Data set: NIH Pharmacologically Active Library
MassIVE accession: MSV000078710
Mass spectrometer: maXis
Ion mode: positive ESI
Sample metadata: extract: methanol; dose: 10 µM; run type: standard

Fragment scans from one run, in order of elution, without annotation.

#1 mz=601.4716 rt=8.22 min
421.2603 (1.00)
322.1606 (0.87)
175.1125 (0.59)
276.1601 (0.54)
599.3667 (0.54)
365.2301 (0.53)
595.8185 (0.50)
239.0888 (0.48)
436.3391 (0.48)
244.1344 (0.47)
567.6759 (0.47)
356.9869 (0.46)
218.1495 (0.44)
181.0805 (0.43)
326.1449 (0.42)
595.7019 (0.42)
217.1248 (0.41)
459.3465 (0.41)
587.4340 (0.41)
599.4415 (0.41)
148.8634 (0.41)
221.0872 (0.41)
157.8237 (0.40)
598.9025 (0.40)
109.0285 (0.39)
262.1430 (0.39)
280.1490 (0.39)
599.3542 (0.39)

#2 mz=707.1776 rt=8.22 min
137.1082 (1.00)
705.4913 (0.93)
144.0464 (0.86)
516.7079 (0.85)
495.2711 (0.84)
304.1610 (0.81)
509.2218 (0.80)
705.3999 (0.76)
379.1071 (0.72)
592.3549 (0.70)
434.2795 (0.68)
503.0194 (0.66)
187.1185 (0.64)
301.0624 (0.62)
603.4114 (0.62)
703.6461 (0.62)
305.1511 (0.61)
322.1641 (0.61)
381.1443 (0.61)
392.2789 (0.61)
652.3962 (0.61)
704.5045 (0.61)
495.3711 (0.59)
593.4404 (0.59)
704.4517 (0.59)
309.0994 (0.58)
318.2499 (0.58)
327.0765 (0.58)

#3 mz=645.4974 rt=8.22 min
645.4907 (1.00)
643.8892 (0.37)
642.4460 (0.27)
481.2719 (0.24)
643.4849 (0.23)
592.3694 (0.22)
381.2298 (0.21)
479.2722 (0.19)
562.3962 (0.19)
201.1168 (0.19)
318.0511 (0.18)
474.2667 (0.18)
535.3354 (0.18)
516.3506 (0.18)
312.3446 (0.18)
612.3864 (0.18)
127.0402 (0.17)
330.2191 (0.17)
345.2842 (0.17)
422.1999 (0.17)
594.0515 (0.17)
213.0995 (0.16)
423.3088 (0.16)
524.3956 (0.16)
247.2353 (0.16)
583.4803 (0.16)
431.2694 (0.16)
561.3835 (0.16)

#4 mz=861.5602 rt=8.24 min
415.1750 (1.00)
471.2366 (0.93)
527.2986 (0.56)
163.1126 (0.48)
528.3024 (0.34)
416.1786 (0.30)
149.0604 (0.29)
472.2388 (0.23)
675.3504 (0.23)
267.1246 (0.22)
314.1763 (0.21)
800.5222 (0.21)
321.1344 (0.18)
257.1180 (0.18)
219.1728 (0.18)
107.0503 (0.17)
379.2000 (0.16)
563.2301 (0.16)
619.2907 (0.16)
332.1806 (0.16)
859.5492 (0.14)
858.5232 (0.14)
378.1932 (0.14)
529.3163 (0.13)
583.3613 (0.13)
286.1748 (0.12)
801.5216 (0.12)
280.1690 (0.12)

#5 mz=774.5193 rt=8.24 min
774.5105 (1.00)
714.4847 (0.22)
334.1654 (0.22)
772.4907 (0.20)
295.1166 (0.15)
288.1591 (0.14)
249.1116 (0.13)
602.3610 (0.13)
219.1749 (0.12)
306.1721 (0.12)
717.4540 (0.11)
277.1070 (0.10)
716.4982 (0.10)
519.2977 (0.09)
260.1641 (0.09)
304.1504 (0.08)
715.4893 (0.08)
289.1529 (0.08)
712.4717 (0.08)
261.1448 (0.07)
337.1294 (0.07)
307.1749 (0.07)
335.1661 (0.07)
317.1548 (0.07)
524.3572 (0.06)
662.3840 (0.06)
214.1234 (0.06)
603.3610 (0.06)

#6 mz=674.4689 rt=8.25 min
335.2187 (1.00)
294.1334 (0.61)
391.2813 (0.51)
672.4495 (0.42)
421.2509 (0.41)
422.2635 (0.36)
392.2810 (0.28)
175.0775 (0.25)
562.3286 (0.24)
266.1354 (0.23)
336.2197 (0.22)
417.2899 (0.21)
671.4627 (0.21)
153.1293 (0.21)
312.1394 (0.20)
108.0891 (0.18)
321.3148 (0.18)
202.1218 (0.18)
361.2328 (0.18)
630.3744 (0.17)
479.3221 (0.17)
560.3707 (0.17)
295.1392 (0.15)
235.0927 (0.15)
422.1426 (0.15)
614.4102 (0.15)
249.1112 (0.14)
239.0872 (0.14)

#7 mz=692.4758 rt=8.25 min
251.0907 (1.00)
325.1672 (0.64)
205.0836 (0.41)
631.4060 (0.36)
177.0897 (0.35)
633.4268 (0.34)
233.0783 (0.33)
610.4626 (0.33)
689.5074 (0.30)
690.4886 (0.27)
312.1508 (0.27)
579.3195 (0.26)
269.1061 (0.22)
161.0972 (0.21)
632.4360 (0.21)
580.3423 (0.19)
520.3222 (0.19)
408.1638 (0.19)
187.0814 (0.18)
347.1488 (0.18)
463.2321 (0.17)
660.8724 (0.16)
689.4628 (0.16)
179.1056 (0.15)
407.1628 (0.15)
340.2137 (0.15)
261.1129 (0.14)
450.3029 (0.14)

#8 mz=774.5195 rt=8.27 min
774.5107 (1.00)
219.1745 (0.90)
772.4910 (0.71)
714.4965 (0.37)
542.3434 (0.37)
277.1049 (0.34)
715.4850 (0.31)
249.1143 (0.31)
306.1711 (0.29)
351.1823 (0.28)
242.1549 (0.28)
286.1435 (0.28)
295.1219 (0.25)
270.1469 (0.24)
430.2269 (0.24)
334.1596 (0.23)
459.2634 (0.22)
243.1507 (0.22)
654.4523 (0.20)
601.3505 (0.20)
352.1745 (0.20)
335.1540 (0.19)
232.1017 (0.18)
300.1497 (0.18)
663.3806 (0.18)
233.1223 (0.17)
260.1616 (0.17)
288.1599 (0.17)

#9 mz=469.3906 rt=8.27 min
469.3864 (1.00)
243.1500 (0.02)
467.3861 (0.02)
144.0323 (0.02)
283.2527 (0.02)
458.3113 (0.02)
466.4328 (0.02)
100.0844 (0.02)
205.1793 (0.02)
205.0453 (0.02)
287.1483 (0.02)
385.4037 (0.02)
245.0437 (0.02)
130.0800 (0.02)
246.0698 (0.02)
277.2091 (0.02)
107.0880 (0.02)
129.0674 (0.02)
157.8714 (0.02)
386.6785 (0.02)
464.0642 (0.02)
356.9499 (0.02)
419.3957 (0.02)
217.0900 (0.02)
222.1482 (0.02)
365.4415 (0.02)
467.2854 (0.02)
467.8052 (0.02)

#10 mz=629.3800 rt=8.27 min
627.4254 (1.00)
626.3899 (0.97)
279.0446 (0.85)
515.4564 (0.79)
563.3604 (0.79)
109.1014 (0.76)
184.8903 (0.76)
276.1597 (0.73)
389.8748 (0.73)
463.2542 (0.71)
117.0924 (0.70)
408.1735 (0.70)
276.0737 (0.64)
614.2999 (0.64)
236.1715 (0.62)
467.1907 (0.62)
544.3770 (0.62)
291.8821 (0.61)
322.1687 (0.61)
526.6093 (0.61)
329.0850 (0.59)
284.8091 (0.58)
322.1424 (0.58)
385.1381 (0.58)
252.9640 (0.56)
326.1958 (0.56)
483.2651 (0.56)
497.2652 (0.56)

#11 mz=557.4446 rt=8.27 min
200.1502 (1.00)
129.9870 (0.92)
555.3543 (0.85)
315.1053 (0.81)
318.3427 (0.80)
135.0016 (0.78)
267.0090 (0.78)
507.3415 (0.78)
554.8707 (0.78)
526.3854 (0.76)
219.1593 (0.75)
501.2987 (0.73)
168.1023 (0.71)
443.2852 (0.71)
300.1726 (0.69)
453.3355 (0.69)
517.3333 (0.69)
150.1291 (0.68)
249.1515 (0.68)
387.2306 (0.68)
441.3011 (0.66)
153.1706 (0.64)
291.8757 (0.63)
268.3376 (0.61)
270.2809 (0.61)
356.2433 (0.61)
555.4867 (0.61)
223.0628 (0.59)

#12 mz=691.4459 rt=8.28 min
691.4382 (1.00)
251.0922 (0.68)
205.0860 (0.39)
631.4194 (0.23)
519.2921 (0.18)
269.1023 (0.16)
233.0810 (0.16)
688.4689 (0.16)
325.1672 (0.14)
407.1712 (0.13)
689.4806 (0.13)
177.0912 (0.13)
632.4211 (0.12)
223.0989 (0.09)
252.0948 (0.09)
326.1702 (0.08)
187.0762 (0.08)
579.3152 (0.07)
520.2945 (0.05)
206.0905 (0.05)
270.1055 (0.05)
161.0974 (0.05)
633.4269 (0.04)
159.0813 (0.04)
133.1029 (0.04)
308.1469 (0.04)
131.0860 (0.04)
311.1115 (0.04)

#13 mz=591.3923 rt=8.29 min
591.3901 (1.00)
479.2578 (0.33)
211.0574 (0.26)
213.0721 (0.24)
307.1087 (0.22)
419.2379 (0.21)
193.0500 (0.20)
589.4351 (0.20)
531.3575 (0.19)
121.0638 (0.18)
533.3797 (0.15)
480.2578 (0.13)
421.2524 (0.12)
420.2449 (0.11)
207.1299 (0.11)
367.1431 (0.10)
167.0691 (0.09)
534.3914 (0.09)
165.0556 (0.09)
137.0607 (0.09)
481.2812 (0.09)
177.0883 (0.09)
543.3974 (0.09)
532.3728 (0.08)
365.2017 (0.08)
147.0414 (0.07)
193.0760 (0.07)
185.0746 (0.07)

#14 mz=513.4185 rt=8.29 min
513.4150 (1.00)
135.0061 (0.09)
128.9475 (0.09)
337.1525 (0.08)
193.8954 (0.08)
511.3977 (0.08)
235.9971 (0.08)
226.9587 (0.08)
117.0708 (0.07)
371.2856 (0.07)
123.0919 (0.07)
440.2313 (0.07)
158.9660 (0.07)
294.8891 (0.07)
149.9462 (0.07)
413.2676 (0.07)
175.9433 (0.07)
429.3254 (0.07)
118.9170 (0.06)
155.0855 (0.06)
276.7751 (0.06)
305.2071 (0.06)
414.9281 (0.06)
232.7915 (0.06)
378.2672 (0.06)
386.9088 (0.06)
463.4554 (0.06)
475.3043 (0.06)

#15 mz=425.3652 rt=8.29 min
425.3600 (1.00)
184.8875 (0.06)
423.7476 (0.04)
63.0834 (0.04)
216.8202 (0.04)
373.3671 (0.03)
197.1011 (0.03)
342.1740 (0.03)
409.1228 (0.03)
129.0673 (0.03)
328.7239 (0.03)
231.1879 (0.03)
173.0252 (0.03)
311.1818 (0.03)
391.0190 (0.03)
388.1787 (0.03)
229.1859 (0.03)
179.1388 (0.03)
422.3435 (0.03)
129.8463 (0.03)
265.1066 (0.03)
288.1541 (0.03)
365.4375 (0.03)
423.3104 (0.03)
263.2336 (0.03)
151.0375 (0.03)
211.0737 (0.03)
282.2286 (0.03)

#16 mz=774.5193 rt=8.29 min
219.1764 (1.00)
288.1604 (0.77)
714.4857 (0.71)
654.4656 (0.58)
542.3409 (0.48)
242.1524 (0.45)
772.5151 (0.44)
602.3678 (0.39)
220.1784 (0.35)
270.1424 (0.32)
715.4959 (0.32)
277.1097 (0.31)
334.1706 (0.31)
295.1154 (0.29)
490.2439 (0.28)
598.3924 (0.27)
231.1000 (0.26)
259.0962 (0.26)
175.0811 (0.25)
335.1758 (0.25)
131.0526 (0.25)
271.1439 (0.24)
337.1227 (0.22)
543.3336 (0.22)
332.1500 (0.22)
306.1729 (0.21)
226.9527 (0.21)
261.1597 (0.21)

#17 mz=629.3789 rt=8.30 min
629.3757 (1.00)
463.3040 (0.26)
464.3127 (0.19)
240.1643 (0.13)
626.6293 (0.12)
627.0475 (0.12)
152.0739 (0.11)
151.1550 (0.11)
158.1190 (0.11)
444.3248 (0.11)
626.4346 (0.11)
627.8202 (0.11)
512.4106 (0.11)
570.0215 (0.11)
257.0734 (0.10)
284.8123 (0.10)
442.1877 (0.10)
611.5354 (0.10)
266.1056 (0.10)
388.1748 (0.10)
222.2282 (0.10)
439.3506 (0.10)
298.8808 (0.10)
549.3428 (0.10)
503.3236 (0.09)
269.1205 (0.09)
311.3011 (0.09)
550.6871 (0.09)

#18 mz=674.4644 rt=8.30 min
674.4596 (1.00)
477.3098 (0.75)
421.2618 (0.59)
631.3734 (0.55)
630.3721 (0.53)
294.1347 (0.49)
293.1746 (0.48)
250.1418 (0.45)
605.4100 (0.41)
672.4542 (0.39)
151.8458 (0.35)
672.4197 (0.35)
671.4891 (0.34)
370.8716 (0.33)
222.1511 (0.32)
226.2157 (0.32)
133.1027 (0.31)
671.4467 (0.29)
150.0900 (0.29)
166.1089 (0.28)
194.1199 (0.28)
519.3721 (0.28)
271.1129 (0.28)
295.1489 (0.28)
405.2032 (0.27)
460.3756 (0.27)
554.4251 (0.27)
589.4461 (0.26)

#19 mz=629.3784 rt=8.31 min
629.3725 (1.00)
122.0629 (0.16)
625.9066 (0.15)
227.1356 (0.15)
516.3775 (0.13)
148.9048 (0.12)
226.9464 (0.12)
163.0292 (0.12)
414.1986 (0.12)
545.3896 (0.12)
132.9879 (0.12)
253.0937 (0.12)
441.2172 (0.12)
236.1560 (0.12)
392.3187 (0.12)
556.5687 (0.12)
598.8592 (0.12)
320.1134 (0.11)
500.3792 (0.11)
250.9767 (0.11)
255.9354 (0.11)
284.0269 (0.11)
583.4223 (0.11)
205.1050 (0.10)
336.2504 (0.10)
546.2217 (0.10)
548.3076 (0.10)
554.6359 (0.10)

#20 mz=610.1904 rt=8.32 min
285.0085 (1.00)
221.0879 (0.84)
269.1067 (0.81)
355.0721 (0.77)
147.0666 (0.76)
239.0939 (0.73)
266.9963 (0.63)
356.0700 (0.60)
299.0643 (0.55)
607.3895 (0.55)
149.0476 (0.54)
281.0512 (0.54)
282.0493 (0.53)
400.9919 (0.49)
357.0693 (0.48)
167.0536 (0.44)
359.0493 (0.37)
495.2622 (0.37)
222.0801 (0.35)
287.0078 (0.35)
440.2061 (0.34)
301.0603 (0.33)
326.9627 (0.33)
321.9891 (0.32)
155.8746 (0.32)
139.0740 (0.31)
253.1063 (0.30)
218.2115 (0.29)

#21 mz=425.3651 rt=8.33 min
425.3590 (1.00)
423.3268 (0.30)
407.2960 (0.22)
391.2638 (0.14)
408.2932 (0.09)
423.1844 (0.08)
213.0417 (0.07)
109.1035 (0.07)
368.2699 (0.07)
297.2899 (0.06)
171.1246 (0.06)
392.2648 (0.06)
293.9842 (0.06)
327.2282 (0.06)
103.8890 (0.05)
185.1284 (0.05)
234.1175 (0.05)
158.0965 (0.05)
393.2748 (0.05)
119.0712 (0.05)
361.2304 (0.05)
176.9798 (0.05)
250.8822 (0.05)
300.2381 (0.05)
200.1051 (0.05)
209.0977 (0.05)
423.2234 (0.05)
139.1139 (0.05)

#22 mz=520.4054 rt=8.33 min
250.1436 (1.00)
278.1413 (0.29)
149.0967 (0.28)
191.1069 (0.22)
251.1508 (0.22)
296.1495 (0.21)
232.1352 (0.17)
408.2721 (0.17)
409.2812 (0.15)
163.1112 (0.14)
362.2638 (0.11)
190.1222 (0.09)
150.0979 (0.08)
152.1067 (0.08)
208.1335 (0.08)
204.1415 (0.07)
279.1364 (0.07)
145.0981 (0.07)
192.1102 (0.07)
297.1477 (0.06)
81.0167 (0.06)
126.8520 (0.06)
139.1163 (0.05)
497.0876 (0.05)
108.0582 (0.05)
87.9316 (0.05)
193.1162 (0.05)
518.3710 (0.05)

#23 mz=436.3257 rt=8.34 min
436.3214 (1.00)
380.2581 (0.14)
351.2151 (0.08)
406.2746 (0.08)
381.2588 (0.04)
420.2884 (0.04)
421.2953 (0.04)
422.2984 (0.03)
364.2220 (0.03)
350.2191 (0.02)
407.2741 (0.02)
290.7445 (0.02)
378.2484 (0.02)
365.2306 (0.02)
309.2119 (0.02)
324.1971 (0.02)
133.0821 (0.02)
315.1689 (0.02)
352.2183 (0.02)
376.1915 (0.02)
346.8175 (0.02)
387.1874 (0.02)
168.8023 (0.02)
100.0784 (0.02)
322.0608 (0.02)
204.0262 (0.02)
383.0590 (0.02)
101.0784 (0.02)

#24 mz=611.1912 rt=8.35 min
355.0661 (1.00)
267.0006 (0.75)
285.0106 (0.62)
239.0963 (0.60)
300.0662 (0.45)
299.0596 (0.44)
357.0694 (0.43)
221.0865 (0.40)
147.0687 (0.39)
281.0527 (0.36)
149.0443 (0.35)
401.9793 (0.32)
240.0957 (0.32)
267.9987 (0.32)
222.0821 (0.31)
356.0670 (0.29)
608.4224 (0.29)
415.0408 (0.29)
495.2773 (0.24)
283.0360 (0.23)
420.0002 (0.23)
400.9862 (0.23)
282.0558 (0.22)
265.0262 (0.21)
225.0443 (0.20)
358.0813 (0.20)
167.0537 (0.19)
268.9763 (0.19)

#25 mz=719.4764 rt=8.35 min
719.4695 (1.00)
606.3162 (0.45)
607.3474 (0.43)
717.1154 (0.38)
309.1314 (0.35)
210.1899 (0.34)
417.2504 (0.32)
716.1297 (0.31)
465.3169 (0.30)
469.4389 (0.30)
547.3901 (0.30)
158.9637 (0.29)
374.0675 (0.29)
716.5026 (0.29)
716.6648 (0.29)
163.9530 (0.28)
279.1400 (0.28)
662.9420 (0.28)
166.1931 (0.27)
549.3134 (0.27)
653.3939 (0.27)
548.7087 (0.27)
716.1670 (0.27)
184.8902 (0.26)
381.3272 (0.26)
633.4130 (0.26)
206.1011 (0.25)
249.0886 (0.25)

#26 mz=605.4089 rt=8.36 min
605.4016 (1.00)
225.0772 (0.38)
493.2771 (0.35)
179.0710 (0.31)
151.0772 (0.19)
197.0823 (0.16)
207.0659 (0.16)
545.3814 (0.12)
494.2790 (0.10)
161.0608 (0.08)
321.1309 (0.06)
133.0655 (0.06)
546.3868 (0.05)
189.0555 (0.05)
180.0762 (0.05)
322.1591 (0.05)
495.2864 (0.05)
226.0797 (0.04)
381.1516 (0.04)
433.2524 (0.04)
489.3123 (0.04)
434.2582 (0.04)
219.1357 (0.03)
603.3934 (0.03)
549.3347 (0.03)
377.1865 (0.03)
363.1406 (0.03)
490.3194 (0.03)

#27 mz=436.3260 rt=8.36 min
436.3196 (1.00)
380.2588 (0.19)
364.2292 (0.10)
421.2928 (0.08)
420.2888 (0.07)
406.2698 (0.06)
381.2629 (0.05)
184.8874 (0.03)
422.2934 (0.02)
378.2506 (0.02)
378.9180 (0.02)
365.2270 (0.02)
268.9966 (0.02)
146.1035 (0.02)
245.2151 (0.02)
271.1783 (0.02)
217.0988 (0.02)
248.1723 (0.02)
420.8889 (0.02)
100.0797 (0.02)
293.0160 (0.02)
380.4615 (0.02)
406.9682 (0.02)
366.2753 (0.02)
71.0972 (0.02)
321.9466 (0.02)
309.1630 (0.02)
420.4236 (0.02)

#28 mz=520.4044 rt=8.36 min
250.1441 (1.00)
278.1387 (0.37)
191.1099 (0.32)
251.1519 (0.27)
149.0966 (0.26)
296.1462 (0.24)
297.1524 (0.23)
408.2686 (0.18)
190.1258 (0.17)
520.3998 (0.15)
409.2733 (0.12)
173.0914 (0.12)
517.3671 (0.12)
220.0855 (0.09)
251.0305 (0.09)
459.3431 (0.09)
121.1015 (0.09)
350.2621 (0.09)
127.0786 (0.09)
447.2877 (0.09)
312.9751 (0.08)
214.8875 (0.08)
56.9534 (0.08)
518.2709 (0.08)
181.1208 (0.08)
479.3334 (0.08)
159.1142 (0.08)
205.1679 (0.08)

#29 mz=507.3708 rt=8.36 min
507.3667 (1.00)
505.3336 (0.58)
395.2427 (0.37)
396.2462 (0.19)
288.1948 (0.18)
445.2863 (0.17)
258.9598 (0.17)
393.2276 (0.16)
249.1475 (0.16)
109.0993 (0.16)
332.2047 (0.16)
368.4267 (0.16)
281.1039 (0.15)
318.3215 (0.15)
163.0751 (0.15)
111.1230 (0.14)
161.0103 (0.14)
282.1084 (0.14)
123.0368 (0.13)
143.0214 (0.13)
329.1212 (0.13)
265.1003 (0.13)
284.2921 (0.13)
467.3242 (0.13)
145.0924 (0.12)
175.1339 (0.12)
225.1067 (0.12)
237.1421 (0.12)

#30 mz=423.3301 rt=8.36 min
423.3241 (1.00)
407.2920 (0.45)
408.2983 (0.23)
391.2560 (0.22)
365.2454 (0.14)
393.2772 (0.12)
187.1106 (0.11)
204.1543 (0.11)
175.1392 (0.09)
289.0164 (0.09)
305.7917 (0.09)
123.0390 (0.09)
314.7593 (0.09)
241.9443 (0.08)
130.8667 (0.08)
208.1865 (0.08)
217.1575 (0.08)
158.0240 (0.08)
292.2057 (0.08)
379.2706 (0.07)
148.1119 (0.07)
259.8958 (0.07)
179.0484 (0.07)
301.2564 (0.07)
313.0807 (0.07)
209.0949 (0.07)
351.2218 (0.07)
366.2509 (0.07)

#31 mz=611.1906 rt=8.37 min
299.0660 (1.00)
355.0722 (0.60)
285.0092 (0.55)
281.0519 (0.51)
221.0841 (0.45)
400.9864 (0.44)
149.0465 (0.38)
266.9969 (0.37)
147.0660 (0.37)
222.0865 (0.36)
356.0756 (0.35)
418.9923 (0.34)
282.0481 (0.28)
286.0122 (0.26)
161.0602 (0.25)
167.0557 (0.23)
239.0941 (0.22)
608.4090 (0.21)
240.0967 (0.20)
283.0429 (0.19)
287.0111 (0.19)
150.0462 (0.18)
300.0573 (0.17)
401.9866 (0.17)
607.4042 (0.17)
268.0063 (0.17)
227.0745 (0.17)
268.9866 (0.17)

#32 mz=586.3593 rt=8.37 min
225.0779 (1.00)
207.0630 (0.56)
151.0738 (0.55)
180.0736 (0.40)
189.0590 (0.37)
179.0670 (0.34)
226.0798 (0.23)
174.0898 (0.22)
197.0811 (0.21)
131.0807 (0.21)
186.8793 (0.20)
211.0687 (0.20)
283.2696 (0.20)
545.3868 (0.19)
175.0994 (0.18)
333.2502 (0.18)
563.3227 (0.18)
527.2535 (0.17)
117.0689 (0.17)
122.9044 (0.17)
145.0709 (0.17)
176.0992 (0.17)
223.8721 (0.17)
158.9611 (0.16)
184.8957 (0.16)
204.9228 (0.16)
194.7861 (0.16)
133.0646 (0.16)

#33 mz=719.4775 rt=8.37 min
719.4688 (1.00)
493.3187 (0.57)
446.1098 (0.54)
717.8140 (0.54)
489.6521 (0.51)
599.5613 (0.51)
663.4035 (0.50)
146.1035 (0.49)
202.1204 (0.48)
603.4174 (0.48)
607.3430 (0.47)
717.3928 (0.47)
194.1450 (0.46)
363.2609 (0.46)
290.1632 (0.45)
378.2055 (0.45)
155.0732 (0.44)
256.1745 (0.44)
633.4484 (0.43)
429.2762 (0.42)
477.2158 (0.42)
318.1262 (0.41)
351.1774 (0.41)
478.3294 (0.41)
608.3458 (0.41)
330.1944 (0.40)
543.0963 (0.40)
559.3100 (0.40)

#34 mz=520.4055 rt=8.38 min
250.1440 (1.00)
278.1401 (0.47)
191.1079 (0.44)
296.1501 (0.31)
149.0978 (0.28)
251.1471 (0.27)
190.1228 (0.25)
208.1337 (0.20)
232.1334 (0.20)
408.2684 (0.15)
163.1138 (0.13)
260.1273 (0.12)
297.1519 (0.08)
209.1155 (0.08)
279.1448 (0.08)
233.1382 (0.08)
163.0765 (0.07)
188.1046 (0.07)
181.1217 (0.07)
208.0632 (0.06)
133.1032 (0.06)
204.1443 (0.06)
145.1044 (0.06)
279.1404 (0.06)
207.1731 (0.06)
409.2852 (0.06)
518.3694 (0.05)
219.1024 (0.05)

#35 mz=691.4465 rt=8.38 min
251.0927 (1.00)
688.4683 (0.66)
205.0873 (0.64)
689.4780 (0.58)
691.4365 (0.44)
233.0809 (0.33)
516.3266 (0.22)
308.1531 (0.20)
628.4427 (0.20)
269.1011 (0.18)
629.4592 (0.14)
252.0952 (0.12)
631.4135 (0.12)
519.2896 (0.11)
131.0846 (0.11)
309.1566 (0.11)
381.2159 (0.11)
517.3412 (0.10)
206.0863 (0.10)
404.1990 (0.10)
577.3580 (0.10)
161.0977 (0.09)
177.0914 (0.09)
253.0961 (0.09)
262.1448 (0.09)
217.1216 (0.09)
159.0806 (0.08)
223.0946 (0.08)

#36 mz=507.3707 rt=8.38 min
505.3321 (1.00)
395.2459 (0.23)
168.0094 (0.18)
197.9907 (0.18)
305.2071 (0.17)
462.3036 (0.17)
196.1021 (0.17)
139.0904 (0.16)
162.0827 (0.16)
505.8361 (0.16)
419.8522 (0.15)
281.1163 (0.14)
342.2440 (0.14)
441.2926 (0.14)
488.8286 (0.14)
490.3126 (0.14)
219.1150 (0.13)
292.1919 (0.13)
435.3258 (0.13)
466.3521 (0.13)
134.0988 (0.13)
206.0982 (0.13)
395.1702 (0.13)
467.3239 (0.13)
501.1158 (0.13)
505.2843 (0.13)
396.2630 (0.12)
442.2798 (0.12)

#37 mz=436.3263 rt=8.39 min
436.3218 (1.00)
177.1704 (0.34)
129.9921 (0.32)
302.3003 (0.30)
133.1050 (0.28)
108.0872 (0.27)
147.0841 (0.27)
351.1974 (0.26)
175.1654 (0.25)
387.2421 (0.24)
383.2420 (0.23)
167.9887 (0.22)
204.1740 (0.22)
383.2030 (0.21)
149.1114 (0.20)
380.2628 (0.20)
185.1122 (0.20)
304.3107 (0.19)
109.1013 (0.18)
303.1522 (0.18)
327.9810 (0.18)
223.1162 (0.18)
350.1989 (0.18)
185.8983 (0.17)
149.0215 (0.17)
161.1011 (0.17)
164.0320 (0.17)
336.1629 (0.17)

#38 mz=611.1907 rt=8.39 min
147.0692 (1.00)
221.0851 (0.77)
266.9971 (0.75)
355.0673 (0.73)
356.0741 (0.60)
400.9883 (0.59)
239.0936 (0.55)
299.0650 (0.50)
608.4083 (0.50)
281.0534 (0.38)
268.0017 (0.35)
208.0675 (0.34)
268.9986 (0.32)
418.9941 (0.31)
222.0832 (0.31)
227.0816 (0.29)
357.0711 (0.29)
150.0431 (0.28)
607.4111 (0.27)
207.0327 (0.26)
285.0088 (0.26)
402.9933 (0.25)
268.9766 (0.25)
548.3954 (0.22)
344.9752 (0.22)
149.0463 (0.20)
83.0319 (0.19)
252.0973 (0.19)

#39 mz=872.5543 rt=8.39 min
872.5504 (1.00)
812.5150 (0.45)
344.1920 (0.34)
326.1755 (0.26)
308.1513 (0.22)
814.5632 (0.20)
700.4108 (0.20)
308.1582 (0.18)
299.1719 (0.17)
354.1682 (0.17)
349.1748 (0.16)
580.3463 (0.16)
521.3405 (0.14)
317.1679 (0.14)
496.3289 (0.13)
640.3786 (0.13)
813.5447 (0.13)
259.1999 (0.12)
233.1956 (0.12)
641.3959 (0.12)
141.8597 (0.11)
243.1003 (0.11)
434.2924 (0.11)
280.1770 (0.11)
296.8027 (0.11)
431.2575 (0.11)
868.5764 (0.11)
194.1144 (0.11)

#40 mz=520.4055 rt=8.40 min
250.1433 (1.00)
149.0967 (0.49)
191.1072 (0.37)
251.1469 (0.30)
296.1497 (0.25)
121.1022 (0.24)
163.1129 (0.20)
190.1218 (0.18)
408.2719 (0.16)
232.1338 (0.15)
208.1355 (0.14)
173.0968 (0.12)
181.1234 (0.10)
520.3997 (0.10)
279.1480 (0.10)
145.1013 (0.10)
409.2705 (0.09)
278.1384 (0.09)
209.1154 (0.08)
122.1067 (0.07)
204.1395 (0.07)
135.0818 (0.07)
252.1473 (0.07)
176.1068 (0.06)
105.0663 (0.06)
189.1668 (0.06)
119.0854 (0.06)
133.1019 (0.06)

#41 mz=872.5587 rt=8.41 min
872.5466 (1.00)
326.1782 (0.25)
752.4742 (0.25)
280.1741 (0.23)
308.1612 (0.21)
354.1583 (0.21)
344.1833 (0.20)
605.3958 (0.19)
390.1916 (0.19)
700.3985 (0.18)
812.5297 (0.18)
303.1726 (0.17)
640.3658 (0.17)
373.1763 (0.15)
870.5773 (0.15)
692.4910 (0.14)
327.1803 (0.14)
217.0879 (0.13)
814.5597 (0.12)
528.2488 (0.12)
271.1613 (0.12)
319.3657 (0.12)
119.0971 (0.11)
701.4014 (0.11)
173.0590 (0.11)
813.5167 (0.11)
117.0728 (0.11)
508.3112 (0.11)

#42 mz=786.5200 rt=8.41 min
318.1717 (1.00)
282.1501 (0.78)
727.5088 (0.76)
254.1523 (0.69)
272.1641 (0.65)
554.3401 (0.65)
300.1572 (0.64)
346.1636 (0.59)
328.1489 (0.56)
364.1738 (0.54)
347.1657 (0.48)
726.4923 (0.47)
666.4766 (0.43)
233.0819 (0.42)
255.1302 (0.41)
784.5443 (0.40)
498.2997 (0.38)
317.1696 (0.38)
141.0736 (0.37)
705.5260 (0.37)
502.2315 (0.36)
145.0676 (0.35)
259.1419 (0.35)
305.1523 (0.35)
531.2820 (0.35)
558.2973 (0.35)
255.1747 (0.34)
227.1599 (0.33)

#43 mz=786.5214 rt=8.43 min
786.5111 (1.00)
254.1544 (0.24)
726.4897 (0.23)
346.1642 (0.22)
614.3675 (0.21)
272.1629 (0.18)
300.1602 (0.16)
282.1500 (0.16)
727.4962 (0.14)
318.1696 (0.13)
328.1503 (0.13)
615.3659 (0.12)
347.1636 (0.10)
256.1666 (0.08)
554.3490 (0.08)
442.2223 (0.08)
283.1507 (0.08)
273.1456 (0.07)
274.1727 (0.06)
555.3477 (0.06)
417.2662 (0.06)
329.1549 (0.06)
216.0992 (0.06)
502.2414 (0.06)
666.4599 (0.06)
122.0975 (0.06)
301.1517 (0.06)
305.1492 (0.06)

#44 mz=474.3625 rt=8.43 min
362.2319 (1.00)
288.2300 (0.89)
250.1103 (0.55)
289.2334 (0.54)
160.1129 (0.45)
316.2238 (0.38)
204.0984 (0.38)
471.3345 (0.37)
270.2263 (0.33)
173.1209 (0.31)
401.0311 (0.30)
206.1187 (0.29)
191.0952 (0.28)
174.1106 (0.28)
228.1685 (0.24)
222.1151 (0.24)
199.1432 (0.23)
472.2455 (0.23)
134.0158 (0.23)
177.0749 (0.22)
185.0930 (0.22)
183.8766 (0.22)
161.1172 (0.21)
73.0469 (0.21)
129.9074 (0.21)
145.0879 (0.21)
158.0288 (0.21)
189.1030 (0.21)

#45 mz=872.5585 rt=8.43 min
872.5466 (1.00)
308.1546 (0.51)
326.1793 (0.40)
344.1872 (0.39)
372.1816 (0.38)
354.1671 (0.34)
812.5309 (0.33)
309.1460 (0.29)
367.1818 (0.24)
701.4183 (0.24)
299.1927 (0.22)
218.1261 (0.22)
605.4002 (0.20)
752.5153 (0.20)
580.3631 (0.19)
179.8827 (0.19)
517.3734 (0.19)
424.2677 (0.18)
813.5516 (0.18)
814.5431 (0.18)
186.0637 (0.18)
213.1367 (0.18)
460.7853 (0.17)
738.5215 (0.17)
154.0436 (0.17)
290.1743 (0.17)
183.1028 (0.16)
291.1583 (0.16)

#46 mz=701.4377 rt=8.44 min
701.4319 (1.00)
256.1358 (0.30)
320.1515 (0.21)
698.9696 (0.20)
246.1456 (0.19)
122.0943 (0.16)
439.2960 (0.16)
641.4636 (0.16)
699.6028 (0.15)
373.1976 (0.15)
145.1066 (0.14)
364.1903 (0.14)
391.9362 (0.14)
179.0748 (0.14)
416.2045 (0.14)
543.3367 (0.14)
197.0339 (0.14)
473.9598 (0.14)
528.3309 (0.14)
257.1357 (0.13)
543.7635 (0.13)
645.4354 (0.13)
698.5294 (0.13)
229.1195 (0.13)
248.1469 (0.13)
378.2281 (0.12)
479.2648 (0.12)
585.4340 (0.12)

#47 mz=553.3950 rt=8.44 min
551.3529 (1.00)
145.1066 (0.57)
465.2477 (0.57)
127.0380 (0.55)
122.0738 (0.54)
126.8967 (0.53)
135.0754 (0.53)
367.1818 (0.53)
133.1049 (0.48)
182.0916 (0.48)
208.1115 (0.48)
500.4829 (0.47)
120.0831 (0.44)
246.7787 (0.44)
283.3328 (0.44)
163.1562 (0.43)
268.9832 (0.43)
411.2064 (0.43)
498.4325 (0.43)
551.6025 (0.43)
94.0688 (0.42)
181.0430 (0.42)
239.0766 (0.42)
284.2817 (0.42)
311.1710 (0.42)
379.3437 (0.41)
510.3893 (0.41)
229.1737 (0.40)

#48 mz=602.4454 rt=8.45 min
602.4371 (1.00)
225.0756 (0.65)
207.0672 (0.42)
179.0708 (0.39)
490.3153 (0.35)
133.0646 (0.33)
433.2587 (0.33)
545.3765 (0.21)
378.1875 (0.17)
493.2780 (0.16)
600.4247 (0.16)
161.0603 (0.16)
107.0867 (0.15)
151.0751 (0.14)
491.3160 (0.11)
281.1375 (0.09)
546.3820 (0.09)
135.0796 (0.07)
180.0695 (0.07)
321.1305 (0.07)
377.1912 (0.07)
434.2538 (0.07)
208.0676 (0.06)
488.2968 (0.06)
91.0579 (0.06)
197.0773 (0.05)
147.0454 (0.05)
382.1567 (0.05)

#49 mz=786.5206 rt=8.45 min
786.5121 (1.00)
346.1667 (0.34)
300.1608 (0.33)
726.4896 (0.22)
328.1556 (0.17)
254.1535 (0.17)
318.1717 (0.14)
727.4981 (0.12)
272.1653 (0.12)
442.2216 (0.11)
554.3478 (0.09)
282.1475 (0.09)
614.3580 (0.08)
666.4741 (0.08)
284.1723 (0.08)
347.1650 (0.07)
674.3861 (0.07)
502.2434 (0.07)
615.3719 (0.06)
284.1607 (0.06)
667.4733 (0.06)
319.1673 (0.06)
329.1578 (0.06)
273.1653 (0.06)
555.3447 (0.05)
273.1472 (0.05)
228.1836 (0.05)
675.4030 (0.05)

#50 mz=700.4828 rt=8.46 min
700.4740 (1.00)
320.1497 (0.48)
528.3314 (0.32)
640.4493 (0.31)
228.1355 (0.28)
321.1515 (0.21)
641.4502 (0.19)
256.1316 (0.17)
246.1518 (0.17)
302.1375 (0.16)
589.3480 (0.16)
416.1987 (0.15)
219.1378 (0.14)
274.1432 (0.14)
588.3470 (0.14)
292.1472 (0.11)
261.1147 (0.11)
698.4724 (0.10)
584.3908 (0.09)
229.1303 (0.08)
201.1267 (0.08)
191.0723 (0.08)
697.4931 (0.08)
642.4521 (0.07)
417.1993 (0.07)
161.1364 (0.07)
445.2529 (0.07)
478.0590 (0.07)

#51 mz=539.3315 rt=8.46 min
497.2780 (1.00)
498.2776 (0.43)
441.2200 (0.38)
442.2213 (0.17)
499.2801 (0.10)
537.4177 (0.09)
420.9374 (0.09)
152.0812 (0.08)
517.3237 (0.08)
226.9546 (0.07)
500.2840 (0.07)
187.9008 (0.07)
516.3328 (0.06)
388.1040 (0.06)
236.1635 (0.06)
497.9827 (0.06)
536.2850 (0.06)
537.2626 (0.06)
537.1473 (0.05)
142.1016 (0.05)
267.0934 (0.05)
329.3194 (0.05)
333.6896 (0.05)
496.9185 (0.05)
220.7885 (0.05)
370.2737 (0.05)
496.7810 (0.05)
498.4415 (0.05)
